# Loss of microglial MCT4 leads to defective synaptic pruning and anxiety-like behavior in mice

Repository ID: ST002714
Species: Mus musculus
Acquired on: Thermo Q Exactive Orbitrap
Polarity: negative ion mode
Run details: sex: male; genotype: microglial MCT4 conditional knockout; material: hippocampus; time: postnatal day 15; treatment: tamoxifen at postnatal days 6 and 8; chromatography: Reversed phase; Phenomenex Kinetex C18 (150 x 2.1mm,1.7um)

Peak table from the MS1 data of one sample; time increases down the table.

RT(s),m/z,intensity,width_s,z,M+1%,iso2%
116,105.959,2.1e4,17,-,-,-
116,132.866,1.7e4,10,-,-,-
116,407.187,1.6e4,2,-,-,-
116,180.033,1.6e4,18,-,-,-
116,267.109,1.6e4,14,-,-,-
116,830.591,1.5e4,10,-,-,-
116,844.607,1.5e4,12,-,-,-
116,412.171,1.2e4,21,-,-,-
116,802.560,1.1e4,11,-,-,-
116,297.082,9.6e3,8,-,-,-
116,403.196,9.3e3,4,-,-,-
116,341.091,8.4e3,8,-,-,-
116,431.176,6.9e3,11,-,-,-
116,253.217,6.7e3,13,-,-,-
116,256.236,6.7e3,14,-,-,-
116,243.123,6.6e3,6,-,-,-
116,236.096,6.5e3,6,-,-,-
116,153.991,6.4e3,9,-,-,-
116,528.309,6.2e3,6,-,-,-
116,225.113,6.0e3,7,-,-,-
116,133.990,5.9e3,8,-,-,-
116,778.554,5.3e3,9,-,-,-
116,331.139,5.2e3,9,-,-,-
116,199.097,5.0e3,6,-,-,-
116,279.233,4.7e3,5,-,-,-
116,317.124,4.6e3,4,-,-,-
116,215.165,1.7e4,3,-,-,-
117,417.211,2.0e4,2,-,-,-
117,353.216,1.7e4,2,-,-,-
117,524.299,1.3e4,3,-,-,-
117,916.470,7.2e4,2,2,86,-
117,321.210,3.7e4,2,-,-,-
117,343.107,7.4e3,8,-,-,-
117,831.595,6.7e3,10,1,56,-
117,742.539,6.6e3,13,-,-,-
117,99.007,4.7e3,12,-,-,-
117,345.155,4.7e3,4,-,-,-
117,524.147,4.6e3,3,-,-,-
117,130.956,3.2e3,6,-,-,-
117,329.160,3.1e3,4,-,-,-
118,282.207,7.1e4,4,1,18,-
118,357.122,6.9e4,8,1,19,-
118,429.180,6.8e4,11,-,-,-
118,411.169,4.7e4,21,-,-,-
118,371.138,4.0e4,10,1,20,-
118,221.103,3.8e4,15,-,-,-
118,446.170,3.5e4,10,1,23,-
118,443.195,3.3e4,13,1,26,-
118,311.117,3.0e4,11,-,-,-
118,389.274,2.8e4,38,-,-,-
118,804.576,2.2e4,9,1,52,-
118,790.560,2.1e4,10,1,41,20
118,776.544,2.0e4,10,1,48,-
118,818.591,1.7e4,11,1,52,-
118,608.320,1.5e4,3,-,-,-
118,747.566,1.4e4,10,-,-,-
118,761.581,1.4e4,10,1,38,-
118,281.124,1.1e4,15,-,-,-
118,524.278,1.1e4,11,-,-,-
118,854.497,1.0e4,9,-,-,-
118,816.577,1.0e4,10,-,-,-
118,788.546,9.6e3,10,1,57,-
118,634.336,9.4e3,3,-,-,-
118,155.107,8.7e3,3,-,-,-
118,161.912,7.4e3,8,-,-,-
118,884.538,7.4e3,9,-,-,-
118,716.523,7.0e3,14,-,-,-
118,845.609,7.0e3,8,-,-,-
118,229.180,6.3e3,4,-,-,-
118,384.176,5.5e3,12,-,-,-
118,375.259,5.2e3,6,-,-,-
118,842.590,3.9e3,8,-,-,-
118,355.089,8.0e3,9,-,-,-
118,279.091,6.7e3,8,-,-,-
118,437.267,6.3e3,4,-,-,-
118,806.498,5.0e3,7,-,-,-
118,427.200,4.8e3,6,-,-,-
118,409.263,4.6e3,5,-,-,-
118,828.574,3.8e3,6,-,-,-
118,284.267,3.8e3,7,-,-,-
118,583.380,3.3e3,5,-,-,-
119,413.166,4.4e3,10,-,-,-
119,323.223,8.2e4,5,1,19,-
119,299.186,9.3e3,4,-,-,-
119,804.612,4.4e3,8,-,-,-
119,810.528,3.8e3,5,-,-,-
120,405.268,5.7e4,2,-,-,-
120,883.533,2.1e4,7,-,-,-
120,391.288,1.6e4,21,-,-,-
120,489.147,1.1e4,14,-,-,-
120,357.247,9.0e3,16,-,-,-
120,122.034,8.5e3,6,-,-,-
120,421.263,8.3e3,15,-,-,-
120,355.107,5.6e3,8,-,-,-
120,736.492,5.4e3,7,-,-,-
120,439.183,4.7e3,17,-,-,-
120,216.853,4.0e3,10,-,-,-
120,209.118,3.6e3,3,-,-,-
120,717.527,3.5e3,9,-,-,-
120,255.087,3.1e3,3,-,-,-
120,244.982,3.1e3,5,-,-,-
120,908.543,2.9e3,4,-,-,-
120,834.530,4.4e4,9,-,-,-
120,554.346,4.1e4,4,1,34,-
120,540.330,3.9e4,3,1,27,-
120,832.513,1.7e4,10,1,44,-
120,880.510,9.7e3,8,-,-,-
120,836.537,6.6e3,8,-,-,-
120,417.267,5.8e3,15,-,-,-
120,817.579,5.5e3,12,-,-,-
120,760.514,5.4e3,7,-,-,-
120,530.302,4.6e3,2,-,-,-
120,160.934,4.2e3,5,-,-,-
120,885.544,3.7e3,4,-,-,-
120,521.118,3.3e3,5,-,-,-
120,504.164,3.3e3,6,-,-,-
120,806.582,3.2e3,5,-,-,-
120,257.139,2.8e3,3,-,-,-
120,777.585,2.7e3,3,-,-,-
121,223.028,5.9e4,2,-,-,-
121,858.526,4.1e3,4,-,-,-
122,882.529,2.9e4,9,-,-,-
122,383.174,2.7e4,13,-,-,-
122,878.497,2.3e4,9,1,62,-
122,835.533,2.2e4,9,-,-,-
122,243.196,7.8e3,3,-,-,-
122,375.273,7.2e3,3,-,-,-
122,419.283,7.0e3,17,-,-,-
122,134.895,6.8e3,6,-,-,-
122,480.310,5.3e3,4,-,-,-
122,762.563,5.0e3,9,-,-,-
122,375.260,4.5e3,3,-,-,-
122,456.271,4.4e3,11,-,-,-
122,801.941,3.7e3,3,-,-,-
122,349.091,3.1e3,3,-,-,-
122,381.196,9.5e3,3,-,-,-
122,227.165,8.0e3,2,-,-,-
122,285.207,6.8e3,5,-,-,-
122,435.278,6.7e3,11,-,-,-
122,241.181,6.0e3,8,-,-,-
122,422.150,5.8e3,13,-,-,-
122,347.094,5.1e3,10,-,-,-
122,427.182,4.0e3,10,-,-,-
122,296.223,3.2e3,4,-,-,-
122,467.250,3.0e3,2,-,-,-
122,743.542,2.9e3,4,-,-,-
122,385.172,2.8e3,3,-,-,-
123,169.122,7.6e3,3,-,-,-
123,401.272,3.0e3,2,-,-,-
124,473.218,5.5e4,2,-,-,-
124,459.202,3.0e4,2,-,-,-
125,855.502,1.1e4,3,1,56,-
125,255.196,6.7e3,6,-,-,-
125,419.151,6.8e4,11,1,23,39
125,403.288,4.1e4,30,-,-,-
125,881.518,2.6e4,4,-,-,-
125,405.304,2.0e4,29,1,24,-
125,467.232,1.8e4,34,-,-,-
125,211.133,1.7e4,2,-,-,-
125,869.530,7.1e3,3,-,-,-
125,313.238,7.0e3,6,-,-,-
125,368.218,6.8e3,20,-,-,-
125,531.248,6.4e3,19,-,-,-
125,311.223,5.7e3,8,-,-,-
125,377.272,4.3e3,7,-,-,-
125,378.303,3.3e3,4,-,-,-
125,241.108,3.2e3,4,-,-,-
126,503.162,8.3e3,18,-,-,-
126,760.489,7.3e3,10,1,59,-
126,407.283,4.5e3,14,-,-,-
126,513.237,3.4e3,11,-,-,-
126,677.448,3.0e3,4,-,-,-
127,786.505,5.2e3,7,-,-,-
127,127.050,3.6e3,7,-,-,-
127,814.539,2.7e4,11,1,52,-
127,408.268,2.3e4,36,-,-,-
127,469.283,1.9e4,37,-,-,-
127,838.540,1.9e4,7,1,49,-
127,426.186,1.2e4,32,-,-,-
127,597.367,8.7e3,35,-,-,-
127,468.233,5.9e3,17,-,-,-
127,479.118,5.8e3,12,-,-,-
127,509.260,4.8e3,13,-,-,-
128,112.050,4.2e3,5,-,-,-
128,145.014,7.1e4,10,-,-,-
128,155.035,5.8e4,10,-,-,-
128,119.024,5.2e4,3,-,-,-
128,136.014,3.6e4,9,-,-,-
128,171.030,3.2e4,2,-,-,-
128,133.998,3.1e4,3,-,-,-
128,186.041,3.1e4,10,-,-,-
128,150.030,2.7e4,13,-,-,-
128,128.011,2.7e4,2,-,-,-
128,97.039,2.7e4,22,-,-,-
128,121.027,2.7e4,3,-,-,-
128,121.998,2.6e4,9,-,-,-
128,98.034,2.3e4,9,-,-,-
128,131.011,2.2e4,9,-,-,-
128,148.014,2.2e4,9,-,-,-
128,121.003,2.2e4,3,-,-,-
128,135.019,2.2e4,10,-,-,-
128,175.025,2.1e4,10,-,-,-
128,132.030,2.0e4,4,-,-,-
128,166.015,1.8e4,4,-,-,-
128,183.030,1.7e4,4,-,-,-
128,115.013,1.5e4,13,-,-,-
128,162.030,1.5e4,11,-,-,-
128,132.006,1.4e4,4,-,-,-
128,84.008,1.4e4,13,-,-,-
128,104.011,1.4e4,4,-,-,-
128,187.025,1.2e4,4,-,-,-
128,85.003,1.1e4,13,-,-,-
128,126.030,1.0e4,13,-,-,-
128,202.036,9.6e3,14,-,-,-
128,160.038,9.4e3,16,-,-,-
128,121.022,9.1e3,11,-,-,-
128,123.038,8.5e3,17,-,-,-
128,125.017,7.5e3,3,-,-,-
128,151.061,7.2e3,19,-,-,-
128,176.045,6.7e3,9,-,-,-
128,855.516,6.6e3,2,-,-,-
128,124.998,6.6e3,5,-,-,-
128,127.013,5.8e3,3,-,-,-
128,114.018,4.9e3,5,-,-,-
128,117.044,4.9e3,5,-,-,-
128,84.019,4.7e3,6,-,-,-
129,230.104,3.3e3,5,-,-,-
130,128.011,1.6e4,3,-,-,-
130,271.228,1.5e4,2,-,-,-
130,106.036,1.0e4,6,-,-,-
131,468.289,9.7e4,36,-,-,-
131,180.032,9.3e3,7,-,-,-
131,779.517,6.5e3,19,1,71,-
131,343.267,6.1e3,9,-,-,-
131,406.307,4.0e3,3,-,-,-
131,251.105,3.7e3,4,-,-,-
131,407.265,8.8e4,36,-,-,-
131,425.185,4.3e4,28,-,-,-
131,142.015,3.7e4,3,-,-,-
131,196.062,2.1e4,13,-,-,-
131,157.014,1.9e4,3,-,-,-
131,343.170,1.9e4,19,-,-,-
131,140.024,1.8e4,10,-,-,-
131,184.025,1.7e4,3,-,-,-
131,160.050,1.5e4,17,-,-,-
131,269.212,1.5e4,3,-,-,-
131,342.176,9.9e3,18,-,-,-
131,223.073,9.6e3,11,-,-,-
131,181.051,9.1e3,7,-,-,-
131,135.055,7.3e3,19,-,-,-
131,470.285,6.3e3,22,-,-,-
131,216.052,5.4e3,14,-,-,-
131,215.068,5.1e3,7,-,-,-
131,129.044,4.7e3,16,-,-,-
131,763.510,4.3e3,9,-,-,-
131,393.312,3.8e3,3,-,-,-
131,357.247,3.6e3,4,-,-,-
132,159.030,7.8e4,10,-,-,-
132,132.019,6.4e4,6,-,-,-
132,144.019,5.4e4,6,-,-,-
132,158.035,2.8e4,3,-,-,-
132,168.030,2.8e4,3,-,-,-
132,121.027,2.0e4,6,-,-,-
132,144.030,1.7e4,11,-,-,-
132,185.046,1.6e4,6,-,-,-
132,200.057,1.6e4,16,-,-,-
132,167.035,1.6e4,3,-,-,-
132,197.057,1.6e4,3,-,-,-
132,162.041,1.4e4,10,-,-,-
132,129.032,1.4e4,11,-,-,-
132,205.072,1.3e4,26,-,-,-
132,161.009,1.2e4,11,-,-,-
132,209.057,1.2e4,7,-,-,-
132,162.066,1.2e4,19,-,-,-
132,195.042,1.2e4,10,-,-,-
132,194.046,1.1e4,7,-,-,-
132,183.041,1.1e4,3,-,-,-
132,154.027,1.0e4,8,-,-,-
132,185.057,9.6e3,13,-,-,-
132,210.041,8.0e3,6,-,-,-
132,207.042,7.8e3,15,-,-,-
132,119.047,7.5e3,21,-,-,-
132,421.299,7.0e3,15,-,-,-
132,612.385,5.7e3,4,-,-,-
132,397.254,4.6e3,7,-,-,-
132,187.036,4.5e3,5,-,-,-
132,429.213,4.3e3,4,-,-,-
132,786.507,1.0e4,3,-,-,-
133,80.024,1.5e4,16,-,-,-
133,216.853,4.6e3,5,-,-,-
133,74.023,4.1e3,5,-,-,-
133,185.154,2.2e4,2,-,-,-
134,117.019,9.1e4,6,-,-,-
134,118.040,8.5e4,16,-,-,-
134,157.051,7.9e4,16,-,-,-
134,69.008,7.8e4,6,-,-,-
134,104.024,7.4e4,6,-,-,-
134,80.000,6.9e4,3,-,-,-
134,65.013,6.4e4,9,-,-,-
134,97.003,6.3e4,9,-,-,-
134,94.003,5.8e4,6,-,-,-
134,133.014,5.8e4,6,-,-,-
134,159.066,5.5e4,17,-,-,-
134,107.024,5.4e4,13,-,-,-
134,66.008,5.2e4,6,-,-,-
134,95.024,5.0e4,9,-,-,-
134,110.034,4.8e4,13,-,-,-
134,161.046,4.7e4,10,-,-,-
134,123.030,4.5e4,9,-,-,-
134,103.016,4.4e4,4,-,-,-
134,146.035,4.4e4,13,-,-,-
134,65.997,4.2e4,6,-,-,-
134,102.008,4.2e4,6,-,-,-
134,89.013,4.0e4,6,-,-,-
134,107.011,4.0e4,6,-,-,-
134,82.039,3.8e4,9,-,-,-
134,109.003,3.8e4,5,-,-,-
134,148.050,3.8e4,19,-,-,-
134,149.046,3.6e4,13,-,-,-
134,68.013,3.5e4,9,-,-,-
134,158.046,3.4e4,16,-,-,-
134,119.035,3.2e4,13,-,-,-
134,123.019,3.0e4,10,-,-,-
134,144.055,3.0e4,18,-,-,-
134,163.025,2.9e4,9,-,-,-
134,138.030,2.8e4,10,-,-,-
134,184.062,2.8e4,16,-,-,-
134,106.003,2.8e4,6,-,-,-
134,111.018,2.7e4,9,-,-,-
134,142.040,2.7e4,13,-,-,-
134,121.014,2.7e4,7,-,-,-
134,98.023,2.6e4,6,-,-,-
134,297.243,2.6e4,2,-,-,-
134,146.046,2.4e4,13,-,-,-
134,175.061,2.2e4,18,-,-,-
134,82.016,2.2e4,5,-,-,-
134,96.008,2.1e4,9,-,-,-
134,98.011,1.9e4,10,-,-,-
134,169.051,1.9e4,16,-,-,-
134,79.016,1.8e4,6,-,-,-
134,174.077,1.7e4,17,-,-,-
134,79.029,1.7e4,5,-,-,-
134,107.037,1.6e4,17,-,-,-
134,187.061,1.4e4,17,-,-,-
134,94.040,1.4e4,10,-,-,-
134,106.016,1.4e4,7,-,-,-
134,106.043,1.3e4,6,-,-,-
134,114.008,1.3e4,7,-,-,-
134,160.014,1.3e4,4,-,-,-
134,96.019,1.3e4,8,-,-,-
134,125.034,1.3e4,9,-,-,-
134,211.073,1.2e4,14,-,-,-
134,105.032,1.2e4,7,-,-,-
134,137.046,1.2e4,14,-,-,-
134,148.025,1.2e4,10,-,-,-
134,213.052,1.2e4,10,-,-,-
134,146.022,1.1e4,11,-,-,-
134,99.990,1.1e4,14,-,-,-
134,189.041,1.1e4,8,-,-,-
134,190.036,1.1e4,13,-,-,-
134,100.014,9.5e3,6,-,-,-
134,109.998,9.3e3,15,-,-,-
134,72.992,9.2e3,15,-,-,-
134,145.998,8.7e3,5,-,-,-
134,123.006,8.2e3,8,-,-,-
134,140.045,8.1e3,16,-,-,-
134,176.057,7.5e3,26,-,-,-
134,191.057,7.5e3,16,-,-,-
134,208.062,7.3e3,12,-,-,-
134,135.038,7.2e3,16,-,-,-
134,179.056,7.0e3,23,-,-,-
134,201.052,7.0e3,15,-,-,-
134,139.014,6.7e3,5,-,-,-
134,367.224,6.7e3,28,-,-,-
134,121.059,6.6e3,28,-,-,-
134,115.029,6.5e3,3,-,-,-
134,204.052,6.2e3,13,-,-,-
134,176.093,6.1e3,12,-,-,-
134,105.019,6.1e3,4,-,-,-
134,172.070,5.7e3,14,-,-,-
134,127.014,5.7e3,5,-,-,-
134,113.034,5.4e3,6,-,-,-
134,124.998,5.2e3,4,-,-,-
134,114.018,5.0e3,12,-,-,-
134,112.998,5.0e3,3,-,-,-
134,137.009,4.9e3,3,-,-,-
134,173.057,4.7e3,3,-,-,-
134,111.055,4.6e3,7,-,-,-
134,239.068,4.5e3,5,-,-,-
134,165.040,1.0e5,2,-,-,-
134,136.050,4.3e4,17,-,-,-
134,172.062,4.0e4,21,-,-,-
134,82.028,3.5e4,20,-,-,-
134,105.044,3.5e4,19,-,-,-
134,198.078,2.8e4,17,-,-,-
134,150.066,2.8e4,19,-,-,-
134,121.039,1.9e4,14,-,-,-
134,135.066,1.6e4,17,-,-,-
134,149.009,1.5e4,3,-,-,-
134,164.045,1.3e4,13,-,-,-
